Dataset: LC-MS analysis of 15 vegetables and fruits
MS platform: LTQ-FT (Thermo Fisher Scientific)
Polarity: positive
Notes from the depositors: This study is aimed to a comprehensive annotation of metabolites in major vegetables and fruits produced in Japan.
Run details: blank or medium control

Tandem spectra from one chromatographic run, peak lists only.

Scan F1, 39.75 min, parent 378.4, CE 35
strong (>30%): 333.0
medium (5-30%): 297.2 307.3 315.2 336.9 360.0 360.9

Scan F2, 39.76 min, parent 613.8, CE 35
strong (>30%): 307.4
medium (5-30%): 305.4 306.7 409.4 411.0 415.5 533.7 565.9 568.0 569.0 573.0 595.4 597.6 614.2

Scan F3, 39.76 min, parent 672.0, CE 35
strong (>30%): 367.3 610.2 620.5 625.8 634.5 635.5 637.6 653.4 654.3
medium (5-30%): 376.3 407.4 415.2 513.2 629.4

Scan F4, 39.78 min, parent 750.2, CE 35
strong (>30%): 393.5 439.2 642.7 660.8 685.9 731.7 742.1
medium (5-30%): 343.3 397.5 550.9 633.1 649.7 733.0 735.9

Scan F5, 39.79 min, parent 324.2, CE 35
strong (>30%): 268.1 269.2
medium (5-30%): 307.2

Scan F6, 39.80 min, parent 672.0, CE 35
strong (>30%): 337.4 352.9 415.1 455.5 473.0 567.7 611.7 625.6 627.4 630.6 641.9 653.8 663.3
medium (5-30%): 655.3

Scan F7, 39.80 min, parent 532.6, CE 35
strong (>30%): 282.3
medium (5-30%): 283.3 294.5 323.4 336.5 487.2 489.0 489.8 491.2 496.6 513.7 515.1 521.9 532.8

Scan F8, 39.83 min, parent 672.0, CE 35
strong (>30%): 396.9 411.2 495.4 513.1 514.0 521.2 529.0 549.3 551.1 575.8 625.3 626.1 635.8 653.6

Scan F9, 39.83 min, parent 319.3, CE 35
strong (>30%): 179.0 256.8 277.8 301.0
medium (5-30%): 98.7 117.2 138.9 141.0 150.8 190.9 273.0 283.1 301.9 304.3

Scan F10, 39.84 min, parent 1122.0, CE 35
strong (>30%): 990.0 1121.9
medium (5-30%): 666.0 778.0 779.1 878.0 879.0 889.9 891.1 991.0 1104.3
weak (<5%): 561.0 790.2

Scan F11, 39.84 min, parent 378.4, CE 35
strong (>30%): 333.1
medium (5-30%): 297.0 308.4 332.3 336.9 360.3 361.1
weak (<5%): 116.9 315.1

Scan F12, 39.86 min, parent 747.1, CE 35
strong (>30%): 529.0 548.5 587.4 712.0 714.2 723.4 724.6 729.3 733.7
medium (5-30%): 504.3 552.0 676.8 705.4 710.8

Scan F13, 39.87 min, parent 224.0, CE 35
strong (>30%): 182.8
medium (5-30%): 200.8 205.9 206.9 208.0
weak (<5%): 181.7

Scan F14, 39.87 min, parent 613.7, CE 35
strong (>30%): 287.2 305.4 307.3 308.8 309.5 419.4 460.7 595.8 605.1 613.3
medium (5-30%): 473.1 549.6 569.2 578.2

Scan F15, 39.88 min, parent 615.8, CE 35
strong (>30%): 597.9 598.5
medium (5-30%): 198.2 266.1 308.7 309.6 350.3 429.0 465.1 510.0 512.2 523.4 535.5 580.5

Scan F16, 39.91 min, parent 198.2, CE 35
strong (>30%): 68.9 80.8 82.9 92.9 94.9 96.9 100.0 106.9 110.9 121.0
medium (5-30%): 66.9 71.9 113.9 128.0

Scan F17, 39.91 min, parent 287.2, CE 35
strong (>30%): 246.0 269.1
medium (5-30%): 177.1 191.1 199.0 209.2 210.9 224.9 229.4 241.1 248.0 259.2 270.0 280.9

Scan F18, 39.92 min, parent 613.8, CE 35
strong (>30%): 305.4 306.3 307.5 376.1 415.3 455.0 473.3 524.2 569.6 572.9 577.9 596.7 613.8
medium (5-30%): 357.1

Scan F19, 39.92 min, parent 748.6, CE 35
strong (>30%): 360.2 730.5
medium (5-30%): 457.9 471.4 573.0 584.5 591.2 632.1 692.9 709.9 712.1 740.3

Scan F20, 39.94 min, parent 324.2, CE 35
strong (>30%): 268.1

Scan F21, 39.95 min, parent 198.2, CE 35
strong (>30%): 68.9 80.9 82.9 92.9 94.9 96.9 99.9 107.0 111.0 121.0 128.0
medium (5-30%): 71.9 114.0 125.0

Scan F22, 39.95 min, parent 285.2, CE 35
strong (>30%): 245.9 269.2
medium (5-30%): 110.8 123.0 139.1 161.2 163.0 176.9 199.0 211.0 225.0 231.2 241.0 259.3

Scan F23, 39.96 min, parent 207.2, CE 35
strong (>30%): 133.0 151.0
medium (5-30%): 88.9 144.9 165.8 189.1
weak (<5%): 119.0 179.0

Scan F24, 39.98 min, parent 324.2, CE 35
strong (>30%): 268.1

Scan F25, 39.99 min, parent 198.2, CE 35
strong (>30%): 68.9 80.9 82.9 92.9 94.9 96.9 99.9 107.0 111.0 121.0
medium (5-30%): 66.9 79.0 114.0 180.1

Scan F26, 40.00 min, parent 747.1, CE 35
strong (>30%): 455.0 499.0 548.1 588.3 709.6 729.2 735.2
medium (5-30%): 415.0 535.3 657.2 689.4 700.4 705.9 736.9

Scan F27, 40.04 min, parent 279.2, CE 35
strong (>30%): 149.0 166.9 204.7 261.2
medium (5-30%): 121.1 183.0 219.0 223.0 235.0 236.1 237.1 237.9 243.1
weak (<5%): 221.1

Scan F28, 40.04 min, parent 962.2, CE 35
strong (>30%): 651.4 915.9

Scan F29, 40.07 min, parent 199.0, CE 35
strong (>30%): 68.9 80.9 82.8 92.9 94.9 96.9 106.9 111.0 121.0 157.9 181.0
medium (5-30%): 97.9 128.0 157.3

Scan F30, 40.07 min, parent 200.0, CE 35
strong (>30%): 158.9
weak (<5%): 182.1

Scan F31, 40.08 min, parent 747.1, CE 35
strong (>30%): 311.3 499.2 564.5 587.3 701.1 729.6
medium (5-30%): 513.5 548.3 598.8 722.0 728.9 746.9

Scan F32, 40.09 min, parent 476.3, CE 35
strong (>30%): 459.2

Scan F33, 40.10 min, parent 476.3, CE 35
strong (>30%): 459.2
medium (5-30%): 458.5

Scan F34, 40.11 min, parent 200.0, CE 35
strong (>30%): 158.8
medium (5-30%): 181.7

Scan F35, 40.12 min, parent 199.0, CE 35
strong (>30%): 68.9 80.9 82.9 92.9 95.0 96.9 99.8 107.0 110.9 121.0 157.9 163.1 180.3 181.1

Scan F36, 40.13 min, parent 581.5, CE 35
strong (>30%): 380.4 409.1 536.1 537.3 560.5 563.5
medium (5-30%): 255.2 315.0 329.0 423.0 490.2 521.6 538.9 564.4

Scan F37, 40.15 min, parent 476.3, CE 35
strong (>30%): 459.3
medium (5-30%): 458.7

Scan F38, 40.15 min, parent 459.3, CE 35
strong (>30%): 176.9 220.8 309.4 353.0 371.2 415.2 441.2
medium (5-30%): 132.9 265.1 271.2 283.3 308.7 397.4 436.8

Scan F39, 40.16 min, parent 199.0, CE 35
strong (>30%): 68.9 80.9 82.9 92.9 94.9 96.7 99.8 106.9 111.0 120.9 158.0 180.1 181.0
medium (5-30%): 78.9

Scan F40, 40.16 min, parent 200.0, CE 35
strong (>30%): 158.8

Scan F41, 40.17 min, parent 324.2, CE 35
strong (>30%): 268.1 269.2
weak (<5%): 307.2

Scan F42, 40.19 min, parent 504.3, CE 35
strong (>30%): 459.2
medium (5-30%): 415.2
weak (<5%): 177.0 309.2 352.9 371.3

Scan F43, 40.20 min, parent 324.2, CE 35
strong (>30%): 268.2 269.2
weak (<5%): 307.1

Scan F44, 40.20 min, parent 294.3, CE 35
strong (>30%): 249.0
medium (5-30%): 252.9 276.0

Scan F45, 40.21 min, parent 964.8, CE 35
strong (>30%): 309.7 316.4 595.8 920.3 944.5 947.0
medium (5-30%): 877.5 965.0

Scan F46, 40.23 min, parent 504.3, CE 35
strong (>30%): 459.2
medium (5-30%): 176.9 310.2 353.1 371.2

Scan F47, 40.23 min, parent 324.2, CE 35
strong (>30%): 268.2 269.2

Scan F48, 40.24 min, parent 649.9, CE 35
strong (>30%): 358.4 383.5 473.6 621.3 631.5 632.3
medium (5-30%): 369.3 567.0 579.4 585.7 603.7 633.9 635.3 649.5

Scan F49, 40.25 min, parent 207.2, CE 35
strong (>30%): 133.0 145.0 150.9
medium (5-30%): 88.9 189.1
weak (<5%): 107.0

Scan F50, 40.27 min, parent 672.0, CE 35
strong (>30%): 223.4 309.2 513.3 523.6 604.6 625.8 626.6 630.8 636.1 644.0 654.2
medium (5-30%): 236.0 617.9 654.8

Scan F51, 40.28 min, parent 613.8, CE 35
strong (>30%): 307.4 355.3 415.1 596.4
medium (5-30%): 220.9 305.5 344.0 356.1 383.0 455.1 525.4 571.1 591.0 594.8

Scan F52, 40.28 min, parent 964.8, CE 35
strong (>30%): 651.9 926.9 947.4

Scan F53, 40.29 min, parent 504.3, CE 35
strong (>30%): 459.3
medium (5-30%): 254.4 282.6 309.3 353.0 486.4 487.3
weak (<5%): 415.3 504.7

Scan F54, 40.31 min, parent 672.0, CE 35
strong (>30%): 320.9 543.9 595.7 631.0 653.8
medium (5-30%): 218.8 316.0 339.3 348.0 493.1 576.3 610.7 625.4 655.4

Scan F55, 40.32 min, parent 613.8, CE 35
strong (>30%): 306.3 307.4 349.3 381.0 429.5 455.3 516.2 596.3
medium (5-30%): 221.1 265.1 309.2 435.9 568.0 594.9

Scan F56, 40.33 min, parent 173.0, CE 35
strong (>30%): 131.9

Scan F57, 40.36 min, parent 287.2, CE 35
strong (>30%): 225.0 245.0 269.2
medium (5-30%): 110.9 161.0 163.1 175.0 177.2 185.0 212.9 223.0 227.2 245.9 259.1

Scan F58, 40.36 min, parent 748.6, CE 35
strong (>30%): 529.3 642.2 687.3 702.9 721.4 727.4 730.9 732.8 738.1 739.7
medium (5-30%): 292.2 353.1

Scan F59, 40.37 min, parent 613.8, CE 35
strong (>30%): 305.6 307.5 566.2 595.1 606.9
medium (5-30%): 176.9 309.3 331.9 473.5 478.8 501.4 571.1 572.6 596.9

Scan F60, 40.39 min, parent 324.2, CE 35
strong (>30%): 268.1
weak (<5%): 212.1

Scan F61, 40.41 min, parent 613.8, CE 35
strong (>30%): 305.4 306.2 307.3 308.4 455.3 595.1 613.5
medium (5-30%): 309.5 349.5 381.5 397.1 441.4 511.8 516.9

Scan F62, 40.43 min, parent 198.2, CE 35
strong (>30%): 68.9 80.8 82.8 92.9 94.9 96.9 99.8 106.9 110.9 120.9
medium (5-30%): 114.0 125.0 128.0 180.1

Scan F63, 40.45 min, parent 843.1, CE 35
strong (>30%): 341.1 749.1 799.5 814.7 824.7
medium (5-30%): 726.5 758.6 784.1

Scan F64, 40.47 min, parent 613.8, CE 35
strong (>30%): 307.4 595.6
medium (5-30%): 265.2 305.6 308.7 349.4 396.9 415.1 525.5 545.1 570.6 588.5 593.1 598.9

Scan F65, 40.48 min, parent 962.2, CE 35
strong (>30%): 875.9 903.7 915.7
medium (5-30%): 828.7 932.7

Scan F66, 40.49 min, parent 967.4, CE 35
strong (>30%): 871.2 920.6 922.0 967.8
medium (5-30%): 683.4 750.6 919.1 927.7 948.7

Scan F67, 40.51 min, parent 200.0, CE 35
strong (>30%): 158.9
weak (<5%): 182.0

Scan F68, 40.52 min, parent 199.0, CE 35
strong (>30%): 68.9 80.9 82.9 97.0 107.0 110.9 120.9 124.9 157.9 181.0
medium (5-30%): 92.9 94.9 100.0 128.0

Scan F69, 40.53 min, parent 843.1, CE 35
strong (>30%): 482.4 778.4 783.2 823.9
medium (5-30%): 577.3 596.4 689.1 717.4 725.2 791.0 801.5 806.6 824.7

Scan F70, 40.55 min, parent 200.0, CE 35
strong (>30%): 158.8
weak (<5%): 182.0

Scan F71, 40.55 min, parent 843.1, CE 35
strong (>30%): 642.4 792.2 794.0

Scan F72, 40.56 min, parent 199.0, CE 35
strong (>30%): 82.9 97.0 111.0 157.8
medium (5-30%): 68.9 80.9 86.0 92.9 95.0 100.0 106.9 120.9 128.1 181.1

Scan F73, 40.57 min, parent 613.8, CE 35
strong (>30%): 305.3 307.3 415.2 517.0 567.8
medium (5-30%): 306.5 308.2 349.4 455.5 515.5 540.0 569.2 596.1 597.1

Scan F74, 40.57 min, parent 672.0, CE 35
strong (>30%): 264.9 374.9 398.6 429.5 473.2 513.4 655.1 671.8
medium (5-30%): 351.4 400.0 476.8 617.5 625.8 642.7

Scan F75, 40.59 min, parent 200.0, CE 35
strong (>30%): 158.8
weak (<5%): 181.9

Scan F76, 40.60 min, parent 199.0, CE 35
strong (>30%): 68.9 80.9 82.9 92.9 94.9 97.0 106.9 111.0 157.9
medium (5-30%): 79.0 100.0 114.0 121.0 181.0

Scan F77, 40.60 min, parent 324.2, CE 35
strong (>30%): 268.1 269.2
medium (5-30%): 307.1

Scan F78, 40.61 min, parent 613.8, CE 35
strong (>30%): 287.1 306.3 307.2 349.5 350.2 455.1 497.4 500.7 567.5 568.9 596.1 605.0
medium (5-30%): 177.1 569.6

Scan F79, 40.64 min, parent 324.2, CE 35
strong (>30%): 268.1 269.2
weak (<5%): 307.2

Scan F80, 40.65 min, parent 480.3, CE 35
strong (>30%): 272.1 275.3 435.2 448.5 462.0 480.5
medium (5-30%): 196.9 229.4 244.3 253.0 403.3 447.5 462.9 470.3

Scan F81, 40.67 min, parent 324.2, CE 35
strong (>30%): 269.2
medium (5-30%): 268.1 307.1
weak (<5%): 212.9

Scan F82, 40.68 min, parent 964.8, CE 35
strong (>30%): 671.7 946.5 951.5
medium (5-30%): 593.7 964.7

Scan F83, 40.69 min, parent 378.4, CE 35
strong (>30%): 333.0
medium (5-30%): 297.1 315.0 335.3 337.0 360.0 361.2
weak (<5%): 144.9

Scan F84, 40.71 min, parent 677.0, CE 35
strong (>30%): 560.3 596.2 609.2 633.7 651.4 656.1 659.0
medium (5-30%): 475.2 506.2 578.5 585.5 604.9 641.3 658.1

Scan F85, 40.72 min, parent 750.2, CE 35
strong (>30%): 550.3 559.7 624.8 668.6 692.3 694.9 702.5 735.7 740.9 750.0
medium (5-30%): 516.9 561.5 703.6

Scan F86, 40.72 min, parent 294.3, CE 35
strong (>30%): 249.0
medium (5-30%): 231.1 276.1
weak (<5%): 173.0

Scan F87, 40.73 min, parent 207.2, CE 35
strong (>30%): 133.0 145.0 151.1
medium (5-30%): 88.9 189.0
weak (<5%): 166.0

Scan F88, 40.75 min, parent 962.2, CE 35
strong (>30%): 600.7 930.5 944.8
medium (5-30%): 801.5

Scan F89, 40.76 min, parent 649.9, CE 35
strong (>30%): 255.9 277.4 296.8 327.1 399.3 548.5 585.9 605.2 610.0
medium (5-30%): 185.1 577.8

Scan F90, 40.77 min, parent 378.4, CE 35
strong (>30%): 333.0
medium (5-30%): 297.1 304.0 315.0 320.4 336.9 361.0
weak (<5%): 145.0 308.5 360.0 368.9

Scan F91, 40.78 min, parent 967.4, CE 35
strong (>30%): 948.8
